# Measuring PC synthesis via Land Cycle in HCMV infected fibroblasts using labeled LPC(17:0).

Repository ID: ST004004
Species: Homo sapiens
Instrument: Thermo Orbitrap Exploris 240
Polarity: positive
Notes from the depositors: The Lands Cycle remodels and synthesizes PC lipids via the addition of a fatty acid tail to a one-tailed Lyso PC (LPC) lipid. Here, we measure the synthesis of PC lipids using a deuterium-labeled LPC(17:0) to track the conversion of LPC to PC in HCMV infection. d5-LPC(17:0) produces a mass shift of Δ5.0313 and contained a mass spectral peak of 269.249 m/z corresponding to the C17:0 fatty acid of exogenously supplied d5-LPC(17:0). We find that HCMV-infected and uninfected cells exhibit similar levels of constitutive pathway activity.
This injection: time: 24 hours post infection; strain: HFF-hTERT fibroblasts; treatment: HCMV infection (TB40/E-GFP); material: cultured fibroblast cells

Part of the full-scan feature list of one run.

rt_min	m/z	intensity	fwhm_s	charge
8.93	776.6521	1.7e5	11	1
8.93	689.6815	1.7e5	6	-
8.93	1311.1587	1.6e5	4	1
8.93	707.5419	1.6e5	6	-
8.93	721.7182	1.5e5	6	-
8.93	692.6358	1.4e5	4	-
8.93	789.7608	1.2e5	6	-
8.93	722.7214	1.2e5	4	-
8.93	662.5379	1.2e5	6	-
8.93	702.5865	9.7e4	2	-
8.93	617.5492	9.4e4	7	-
8.93	732.5810	8.7e4	5	-
8.93	647.5596	8.6e4	5	-
8.94	658.5785	1.0e6	4	1
8.94	1211.1091	9.8e5	4	1
8.94	635.5010	8.0e5	6	1
8.94	687.5145	7.8e5	5	1
8.94	670.6344	5.5e5	6	1
8.94	1260.0734	4.2e5	4	1
8.94	672.5954	2.7e5	4	1
8.94	681.4986	2.5e5	4	-
8.94	692.6663	2.1e5	6	1
8.94	682.5018	1.8e5	2	-
8.94	1297.2553	1.6e5	2	-
8.94	697.6533	1.2e5	4	-
8.94	602.5770	1.1e5	4	-
8.94	1293.1477	1.1e5	3	-
8.94	1259.0750	1.0e5	2	-
8.94	817.4722	8.2e4	4	-
8.94	767.6583	7.0e4	5	-
8.95	696.6078	2.8e5	6	1
8.95	704.5045	2.0e5	4	-
8.95	628.5870	1.8e5	6	1
8.95	686.5852	1.7e5	4	1
8.95	733.6982	9.4e4	6	-
8.95	363.1568	8.4e4	8	-
8.95	822.6819	8.2e4	4	-
8.95	766.6543	7.6e4	14	-
8.95	277.1798	7.1e4	9	-
8.96	341.3050	9.3e5	5	1
8.96	741.6765	3.5e5	6	-
8.96	749.4856	1.5e5	5	-
8.96	371.1013	1.1e5	43	-
8.96	827.7009	9.2e4	8	-
8.96	531.2717	8.5e4	6	-
8.97	818.7174	4.0e5	11	1
8.97	786.6799	1.3e5	6	-
8.97	882.6941	1.3e5	13	1
8.97	565.5667	1.1e5	18	-
8.97	657.5433	1.1e5	9	-
8.97	876.6851	1.0e5	14	-
8.97	534.5245	8.4e4	4	-
8.98	802.6680	3.5e5	12	1
8.98	601.5204	1.1e5	10	-
8.98	840.7012	9.4e4	6	-
8.99	680.7030	1.1e5	4	1
8.99	676.6576	6.8e4	6	-
9.00	580.5846	1.1e5	4	-
9.01	784.6662	1.7e5	6	1
9.02	603.5326	3.3e5	5	1
9.02	581.5513	3.0e5	3	1
9.02	563.5400	2.5e5	6	1
9.02	682.6709	2.2e5	5	1
9.02	868.7601	8.8e4	5	1
9.02	598.5773	6.8e4	3	-
9.03	748.6817	6.0e5	4	1
9.03	669.5430	5.9e5	5	1
9.03	646.6097	5.7e5	4	1
9.03	725.7491	4.1e5	4	1
9.03	844.6790	3.9e5	16	1
9.03	606.6185	3.1e5	4	1
9.03	828.7295	3.0e5	4	-
9.03	850.7112	2.9e5	4	1
9.03	710.6658	2.9e5	6	1
9.03	650.5748	1.3e5	5	1
9.03	623.5604	1.3e5	4	-
9.03	729.7129	1.2e5	4	1
9.03	734.6658	1.0e5	3	-
9.03	620.4943	9.1e4	82	-
9.03	834.5238	8.3e4	25	-
9.03	887.7255	7.8e4	14	-
9.03	711.7340	7.5e4	3	-
9.04	339.2894	3.0e5	6	1
9.04	682.6345	2.0e5	5	1
9.04	689.5504	8.9e4	4	-
9.04	684.5925	7.1e4	3	-
9.04	706.6336	6.8e4	4	-
9.05	674.6459	5.2e5	4	1
9.05	656.6348	3.3e5	5	1
9.05	696.6271	2.1e5	5	1
9.05	768.6900	1.9e5	5	1
9.05	668.6550	1.8e5	9	1
9.05	661.5169	1.2e5	5	1
9.05	782.7033	8.4e4	4	1
9.05	713.5302	7.0e4	6	-
9.06	668.5824	7.1e4	7	-
9.07	605.5505	1.0e6	6	1
9.07	675.5536	6.4e5	6	1
9.07	775.7681	1.4e5	4	1
9.07	774.6974	7.3e4	6	-
9.07	877.6875	6.5e4	11	-
9.08	632.6343	5.3e5	4	1
9.08	740.6766	3.9e5	5	1
9.08	690.6038	1.6e5	7	-
9.08	828.6835	1.6e5	20	-
9.08	509.4564	1.5e5	6	1
9.08	733.7549	9.7e4	4	1
9.08	876.7288	7.5e4	8	-
9.08	848.6983	7.4e4	5	-
9.08	810.6826	7.4e4	4	-
9.08	752.6758	7.2e4	4	-
9.09	672.6269	7.2e5	4	1
9.09	751.7658	6.4e5	4	1
9.09	763.7453	2.1e5	3	1
9.09	723.7339	2.1e5	4	1
9.09	777.7621	1.9e5	4	1
9.09	786.6371	1.8e5	8	1
9.09	676.6413	1.2e5	3	-
9.09	709.7186	8.0e4	4	-
9.09	808.6192	7.4e4	7	1
9.10	737.7497	9.5e5	4	1
9.10	772.2738	3.0e5	4	1
9.10	862.7116	1.7e5	6	-
9.10	840.7293	1.6e5	4	-
9.10	662.6262	8.2e4	3	-
9.11	589.5167	2.2e5	4	1
9.11	708.6289	1.2e5	5	1
9.12	691.6048	8.6e4	6	-
9.12	607.5667	8.1e4	6	1
9.14	875.7259	9.7e4	11	-
9.15	870.6947	6.1e5	13	1
9.15	656.6552	3.4e5	4	1
9.15	852.6831	2.3e5	16	-
9.15	728.6944	1.5e5	4	1
9.15	1160.0746	1.5e5	3	1
9.15	715.6829	1.4e5	4	-
9.15	595.5460	1.2e5	3	1
9.15	789.7618	1.1e5	4	-
9.15	792.6709	9.7e4	16	-
9.15	829.6865	8.3e4	15	-
9.15	756.7258	8.0e4	3	-
9.16	644.6339	8.6e5	4	1
9.16	313.2737	7.7e5	4	1
9.16	327.2894	6.8e5	5	1
9.16	763.7665	3.6e5	4	1
9.16	586.5771	2.1e5	4	1
9.16	812.6528	1.3e5	6	1
9.16	607.5066	1.2e5	4	1
9.16	659.5200	9.0e4	4	1
9.16	642.6394	8.5e4	3	-
9.17	666.6034	3.8e5	8	1
9.17	638.5745	2.6e5	4	1
9.17	717.7130	2.3e5	4	1
9.17	671.5602	1.8e5	9	1
9.17	1202.0857	1.5e5	4	1
9.17	598.5816	1.4e5	4	1
9.17	701.5289	1.1e5	4	1
9.17	684.6507	9.0e4	4	1
9.17	683.5587	7.7e4	4	-
9.17	762.6973	7.4e4	4	-
9.18	341.3050	6.3e5	4	1
9.18	698.6660	4.9e5	4	1
9.18	756.6898	2.9e5	4	1
9.18	670.6347	2.7e5	4	1
9.18	611.5611	1.9e5	4	1
9.18	678.6040	1.8e5	5	1
9.18	677.5492	1.6e5	4	1
9.18	649.5165	1.5e5	4	1
9.18	631.5662	1.3e5	6	1
9.18	770.7049	9.8e4	4	-
9.18	853.6868	9.8e4	20	-
9.18	355.3207	8.3e4	5	-
9.18	1244.0974	8.2e4	4	1
9.19	684.6299	6.7e5	6	1
9.19	878.6995	1.7e5	15	1
9.19	750.6972	1.7e5	8	1
9.19	734.6449	6.9e4	4	-
9.20	897.7134	1.0e5	18	-
9.20	689.5845	9.3e4	4	1
9.21	649.5922	2.5e5	4	1
9.21	768.7236	8.4e4	6	-
9.22	631.6142	9.1e4	5	1
9.22	676.6608	7.6e4	5	-
9.25	906.2595	6.0e5	4	-
9.25	907.2602	5.6e5	4	1
9.25	620.6341	1.9e5	4	1
9.26	660.6274	7.0e5	4	1
9.26	739.7653	5.4e5	4	1
9.26	654.6032	2.8e5	6	1
9.26	852.6456	1.5e5	5	1
9.26	765.7612	1.5e5	4	1
9.26	595.5669	1.0e5	4	1
9.26	577.5554	9.7e4	5	1
9.26	725.7494	9.3e4	4	1
9.26	822.6746	8.9e4	20	1
9.26	686.6206	7.9e4	3	-
9.26	920.7107	6.8e4	14	-
9.26	664.6398	6.7e4	3	1
9.27	830.6633	3.3e5	5	1
9.27	659.5588	1.9e5	6	1
9.27	738.6975	1.7e5	6	1
9.27	617.5478	1.2e5	8	1
9.27	864.7294	7.8e4	18	-
9.27	619.5666	7.5e4	7	1
9.27	696.6871	7.4e4	9	-
9.30	858.6944	1.5e5	17	1
9.31	686.6427	2.5e5	5	1
9.31	765.7822	1.8e5	4	1
9.31	896.7101	1.5e5	20	-
9.31	863.7262	1.1e5	16	-
9.32	843.7314	1.5e5	13	1
9.32	795.7724	1.3e5	4	1
9.32	791.7776	9.8e4	4	1
9.32	690.6569	7.0e4	4	-
9.33	777.7613	6.7e5	4	1
9.33	737.7497	6.1e5	4	1
9.33	676.6409	3.8e5	4	1
9.33	776.7655	1.8e5	4	-
9.33	709.7185	1.7e5	4	1
9.33	740.6148	1.7e5	4	1
9.33	614.6235	1.7e5	4	1
9.33	694.6822	1.6e5	4	1
9.33	688.6007	1.5e5	4	1
9.33	1322.2636	1.5e5	3	1
9.33	723.7338	1.4e5	4	1
9.33	763.7462	1.4e5	4	1
9.33	694.6527	7.2e4	4	1
9.33	697.6278	7.0e4	3	-
9.33	730.5851	6.8e4	3	-
9.35	780.5514	2.6e5	5	1
9.35	716.6342	7.9e4	4	-
9.35	734.5978	7.6e4	4	-
9.36	679.4309	3.5e5	5	1
9.36	603.5329	7.0e4	4	-
9.39	658.6496	7.9e5	4	1
9.39	327.2894	5.3e5	4	1
9.39	777.7835	3.3e5	4	1
9.39	698.6427	2.3e5	3	1
9.39	600.5924	1.4e5	4	-
9.39	854.6993	1.2e5	16	1
9.39	313.2737	1.1e5	5	-
9.39	621.5219	9.0e4	3	-
9.39	691.5275	8.7e4	5	-
9.39	803.7781	8.4e4	4	-
9.39	743.5411	7.4e4	5	1
9.40	740.6764	7.6e5	6	1
9.40	712.6451	5.1e5	6	1
9.40	481.4252	4.2e5	5	1
9.40	692.6191	1.6e5	4	1
9.40	697.6087	1.6e5	6	-
9.40	691.5656	1.5e5	6	-
9.40	697.5741	8.5e4	6	-
9.40	763.7666	7.7e4	3	-
9.40	673.5359	7.1e4	4	-
9.40	653.5714	7.0e4	4	-
9.41	1230.1178	2.4e5	4	1
9.41	784.7202	1.9e5	5	1
9.41	884.7102	1.3e5	14	1
9.41	685.6163	1.1e5	9	-
9.41	889.7410	9.7e4	14	-
9.41	355.3207	9.1e4	4	-
9.41	776.7131	7.5e4	4	1
9.42	770.7044	4.8e5	6	1
9.42	509.4563	4.1e5	5	1
9.42	686.6107	1.9e5	5	1
9.42	724.6810	1.1e5	5	-
9.42	812.7519	8.5e4	3	1
9.43	684.6500	9.6e5	4	1
9.43	1272.1280	9.6e5	4	1
9.43	715.5463	5.1e5	4	1
9.43	698.6660	3.4e5	4	1
9.43	669.6138	2.6e5	4	-
9.43	1267.1726	1.5e5	4	1
9.43	705.5189	1.5e5	5	1
9.43	1300.1235	1.4e5	4	1
9.43	769.7081	1.1e5	5	-
9.43	656.6183	9.7e4	6	-
9.43	732.5331	9.3e4	3	-
9.43	657.6220	6.7e4	4	-
9.44	663.5325	5.3e5	4	1
9.44	625.5766	3.7e5	6	1
9.44	783.5340	1.8e5	4	1
9.44	1037.8359	1.3e5	4	1
9.44	777.5164	1.1e5	4	1
9.44	804.6840	1.1e5	13	-
9.44	709.5291	1.1e5	4	-
9.44	299.0617	8.3e4	11	-
9.46	537.1658	7.9e4	16	-
9.47	735.7699	7.9e4	4	1
9.48	634.6497	3.6e5	4	1
9.48	846.2922	1.4e5	4	1
9.48	696.6865	6.6e4	4	-
9.49	674.6425	8.3e5	4	1
9.49	753.7809	6.7e5	4	1
9.49	647.5221	1.4e5	37	-
9.49	739.7651	1.4e5	4	1
9.49	678.6555	9.3e4	4	1
9.50	779.7772	2.5e5	4	1
9.50	684.6137	1.7e5	49	-
9.50	830.6992	1.7e5	20	1
9.50	668.6189	1.4e5	6	-
9.50	673.5743	9.7e4	5	1
9.50	752.7136	8.8e4	6	1
9.50	880.7149	8.6e4	22	1
9.50	736.6607	6.9e4	4	1
9.51	872.7101	2.3e5	18	-
9.54	678.6767	2.3e5	4	1
9.55	664.6606	7.6e5	4	1
9.55	646.6499	6.1e5	4	1
9.55	686.6425	4.1e5	4	1
9.55	873.7135	1.3e5	18	-
9.57	980.2781	3.9e5	4	1
9.57	765.7813	2.6e5	4	1
9.60	705.5007	2.7e5	8	-
9.60	898.7259	1.9e5	17	-
9.60	694.6352	9.1e4	6	1
9.60	690.6771	7.1e4	5	-
9.61	722.5278	1.1e5	9	1
9.63	806.6215	3.4e5	9	1
9.63	619.5637	2.6e5	4	1
9.63	597.5819	2.4e5	4	1
9.63	579.5711	2.1e5	4	1
9.63	700.6360	2.0e5	6	1
9.63	656.6185	1.7e5	5	1
9.63	792.6058	1.0e5	8	1
9.63	661.5745	9.3e4	5	1
9.64	703.5853	3.7e5	5	1
9.64	768.7081	2.1e5	6	1
9.64	706.5043	1.3e5	9	-
9.64	899.7294	1.2e5	15	-
9.65	740.7126	1.1e5	6	1
9.65	509.4564	9.6e4	7	1
9.65	856.7157	9.6e4	22	1
9.70	699.5957	8.7e4	5	1
9.71	666.6761	9.7e5	4	1
9.71	688.6582	2.4e5	4	1
9.71	767.7966	1.9e5	4	1
9.72	793.7926	6.8e4	4	1
9.76	692.6922	7.6e4	4	1
9.76	891.7564	6.9e4	17	-
9.79	678.6762	3.4e5	4	1
9.79	660.6655	2.4e5	4	1
9.79	779.7969	1.3e5	4	1
9.80	700.6583	1.5e5	4	1
9.86	633.5796	1.0e5	4	1
9.86	593.5859	8.6e4	5	1
9.86	712.7175	8.5e4	4	1
9.87	611.5974	1.2e5	4	1
9.87	719.5591	6.7e4	4	-
9.87	967.8206	6.6e4	11	1
9.88	703.5850	7.4e5	5	1
9.88	1054.2968	3.7e5	4	1
9.88	670.6335	1.5e5	6	1
9.88	509.4564	1.4e5	6	1
9.88	537.4877	1.0e5	4	1
9.89	768.7072	3.7e5	6	1
9.89	740.6765	2.7e5	5	1
9.89	584.5614	1.5e5	4	1
9.89	754.7283	1.5e5	4	1
9.89	675.5900	1.5e5	5	1
9.89	635.5979	1.4e5	4	1
9.89	725.6408	6.9e4	5	-
9.93	724.7178	7.5e4	4	1
9.93	696.6503	6.7e4	8	1
9.94	680.6918	1.6e5	4	1
9.95	451.4873	7.1e4	5	1
10.03	722.6669	7.6e4	4	1
10.11	679.6029	1.1e5	6	1
10.11	900.7411	7.1e4	20	1
10.12	687.6766	7.7e4	4	1
10.13	766.7076	1.4e5	7	1
10.13	660.6144	8.3e4	61	-
10.16	810.7547	5.1e5	6	1
10.16	796.7390	9.0e4	6	-
10.17	731.6163	1.9e5	5	1
10.17	383.3310	1.5e5	5	1
10.17	687.5690	7.6e4	6	1
10.18	1128.3152	3.2e5	5	-
10.20	1129.3161	3.9e5	4	1
10.25	630.6185	1.7e5	5	1
10.26	1423.9613	8.5e4	10	1
10.28	1419.0055	1.6e5	11	1
10.34	782.7595	8.0e4	4	1
10.34	698.6656	7.1e4	5	1
10.35	731.6162	3.7e5	5	1
10.35	796.7389	2.8e5	4	1
10.35	768.7079	1.8e5	4	1
10.35	663.6299	6.6e4	4	-
10.36	1445.0213	1.2e5	12	1
10.37	696.6867	8.4e4	5	1
10.38	612.5927	1.4e5	4	1
10.39	617.5477	7.0e4	4	1
10.44	1433.0219	1.5e5	9	1
10.44	1438.9804	7.4e4	9	-
10.48	479.5187	1.4e5	4	1
10.48	501.5007	8.9e4	4	-
10.48	1437.9763	7.8e4	11	-
10.49	1202.3340	3.1e5	4	-
10.50	1203.3347	4.0e5	4	1
10.51	1472.0406	6.7e4	13	-
